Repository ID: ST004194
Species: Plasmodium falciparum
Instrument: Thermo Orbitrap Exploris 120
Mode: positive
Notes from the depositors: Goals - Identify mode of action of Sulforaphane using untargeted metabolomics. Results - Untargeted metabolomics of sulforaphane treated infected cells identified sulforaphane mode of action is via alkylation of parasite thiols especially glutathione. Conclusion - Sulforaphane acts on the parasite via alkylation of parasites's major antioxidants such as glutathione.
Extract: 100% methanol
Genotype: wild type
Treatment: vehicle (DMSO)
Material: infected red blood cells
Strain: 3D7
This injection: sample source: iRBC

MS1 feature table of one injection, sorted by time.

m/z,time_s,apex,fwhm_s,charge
394.314,1094,5.0e5,5,-
227.677,1095,2.2e6,30,-
746.570,1095,1.8e6,38,1
662.818,1095,1.5e6,9,-
652.412,1095,1.3e6,7,-
636.313,1095,1.2e6,5,-
661.196,1095,1.0e6,5,-
652.503,1095,1.0e6,8,-
664.601,1095,9.5e5,8,-
401.248,1095,4.4e5,10,-
210.168,1095,3.7e5,12,-
680.650,1096,9.3e5,17,-
632.303,1096,9.1e5,7,-
676.126,1096,8.7e5,6,-
485.389,1096,6.1e5,18,-
695.551,1096,5.9e5,6,-
178.144,1096,5.0e5,6,-
624.395,1096,4.7e5,7,-
241.173,1096,2.8e5,6,-
227.170,1098,1.1e6,11,-
203.081,1098,1.0e6,26,-
703.499,1098,8.7e5,33,-
661.504,1098,6.3e5,8,-
649.510,1098,5.5e5,5,-
412.305,1098,5.4e5,15,-
218.154,1099,1.1e6,19,-
718.471,1099,6.0e5,11,-
113.071,1099,5.6e5,20,-
435.334,1099,5.3e5,8,-
348.257,1099,5.2e5,3,-
326.280,1099,3.9e5,8,-
278.211,1099,3.3e5,5,-
340.775,1099,3.1e5,11,-
340.246,1100,6.9e5,12,-
229.179,1100,5.9e5,4,-
769.600,1100,3.3e5,5,-
314.269,1100,2.2e5,12,-
752.559,1101,4.0e5,8,-
498.341,1101,3.6e5,17,-
77.944,1101,3.4e5,9,-
238.099,1101,3.4e5,20,-
222.149,1101,2.5e5,10,-
236.916,1102,1.1e6,16,-
411.780,1102,9.0e5,15,-
194.886,1102,5.6e5,16,-
340.270,1102,5.2e5,8,-
316.260,1102,5.0e5,6,-
502.711,1102,4.3e5,9,-
234.912,1102,3.3e5,6,-
413.779,1103,1.7e6,11,-
710.554,1103,1.6e6,30,-
415.777,1103,1.1e6,15,-
340.273,1103,7.0e5,13,-
453.298,1103,3.2e5,6,-
464.333,1103,2.2e5,6,-
328.842,1104,4.7e5,16,-
210.899,1104,2.4e5,14,-
774.601,1105,6.1e5,52,-
417.775,1105,3.1e5,12,-
176.128,1105,2.2e5,17,-
192.888,1106,6.4e5,15,-
784.585,1106,4.5e5,30,1
88.076,1107,1.1e6,16,-
132.102,1107,5.1e5,18,-
231.124,1107,4.3e5,8,-
349.265,1107,2.8e5,18,-
195.113,1107,2.6e5,13,-
373.233,1108,1.8e6,35,1
811.669,1108,4.2e5,49,1
84.510,1108,3.5e5,38,-
789.674,1108,3.4e5,59,-
775.605,1108,3.2e5,41,-
836.616,1108,2.2e5,24,-
786.601,1109,2.0e6,39,1
734.570,1109,2.0e6,50,1
325.849,1109,5.6e5,14,-
245.140,1109,2.6e5,15,-
188.082,1109,2.4e5,11,-
112.087,1110,1.3e6,9,-
758.570,1110,6.9e5,36,1
810.601,1110,4.1e5,33,-
636.556,1110,2.5e5,19,-
764.607,1110,2.7e5,51,-
762.602,1111,1.7e6,68,-
95.060,1111,1.0e6,10,-
971.673,1112,2.4e5,28,-
222.112,1113,7.8e5,34,1
106.086,1114,3.8e5,55,-
785.653,1114,2.3e5,34,-
122.081,1114,2.2e5,49,-
790.624,1116,9.1e5,66,1
100.112,1116,7.7e5,25,-
87.625,1116,3.1e5,54,-
736.576,1116,2.2e5,28,-
225.196,1117,2.1e6,21,1
112.087,1118,1.6e6,6,-
788.672,1118,1.1e6,74,-
104.107,1118,4.2e5,8,-
842.719,1118,4.0e5,83,-
90.091,1119,2.3e6,6,-
763.605,1119,8.6e5,72,-
90.091,1122,2.2e6,10,-
95.060,1122,1.3e6,22,-
89.071,1122,7.5e5,63,-
841.716,1122,6.8e5,102,-
166.089,1122,6.2e5,71,-
787.669,1123,2.0e6,86,-
72.044,1123,2.4e5,43,-
801.685,1125,5.8e5,86,-
90.634,1125,3.6e5,53,-
194.084,1127,3.7e5,48,-
818.709,1127,2.8e5,70,-
802.688,1128,3.4e5,71,-
90.091,1131,1.9e6,4,1
638.573,1131,2.8e5,45,-
640.588,1137,3.0e5,5,-
90.091,1144,2.0e6,13,-
151.032,1144,1.1e6,14,1
100.112,1144,8.0e5,27,-
227.169,1147,3.9e5,18,-
227.168,1155,3.2e5,19,-
194.085,1155,2.4e5,25,-
453.310,1155,2.2e5,12,-
829.716,1156,3.1e5,82,-
340.273,1161,3.4e5,32,-
679.542,1161,3.0e5,4,-
435.332,1164,2.2e5,20,-
88.076,1165,1.1e6,46,-
90.091,1166,2.0e6,23,-
227.168,1167,3.9e5,11,-
340.246,1167,3.9e5,26,2
679.550,1175,4.7e5,59,-
340.273,1177,4.2e5,23,-
100.112,1179,8.0e5,48,-
227.168,1179,4.0e5,15,-
90.091,1180,1.5e6,6,-
168.069,1181,3.6e5,4,-
90.091,1184,1.6e6,5,-
340.272,1188,3.5e5,16,-
74.096,1190,8.9e5,72,-
90.634,1193,2.2e5,5,-
679.481,1198,4.4e5,8,-
340.272,1200,3.6e5,34,-
100.112,1204,7.6e5,25,-
227.168,1205,4.2e5,33,-
90.091,1206,1.7e6,21,-
88.076,1206,1.1e6,19,-
75.613,1207,1.4e6,48,-
74.096,1207,8.8e5,38,-
475.873,1207,2.8e5,10,-
75.725,1207,2.6e5,57,-
90.091,1212,1.5e6,14,-
227.169,1215,4.1e5,35,-
162.149,1219,1.6e6,25,-
88.076,1219,1.1e6,8,-
679.542,1220,3.4e5,19,-
104.107,1220,3.1e5,7,-
679.473,1221,4.1e5,26,-
88.076,1224,1.0e6,10,-
227.168,1224,4.3e5,17,-
209.165,1227,6.7e5,15,-
227.169,1230,5.4e5,9,-
679.481,1230,5.2e5,17,-
213.178,1230,2.7e5,26,-
227.168,1231,3.9e5,26,-
75.613,1232,1.3e6,12,-
453.317,1233,4.0e5,100,-
90.091,1235,1.6e6,6,-
90.091,1239,1.4e6,4,-
679.561,1241,2.5e5,19,-
144.982,1244,2.2e6,4,-
227.169,1246,5.0e5,12,-
75.725,1246,2.6e5,4,-
90.091,1247,1.5e6,7,-
227.168,1247,5.2e5,25,-
340.747,1247,2.4e5,35,-
90.091,1250,1.4e6,4,-
74.096,1250,8.1e5,7,-
679.542,1250,3.6e5,19,-
90.091,1253,1.4e6,6,-
74.096,1254,7.4e5,6,-
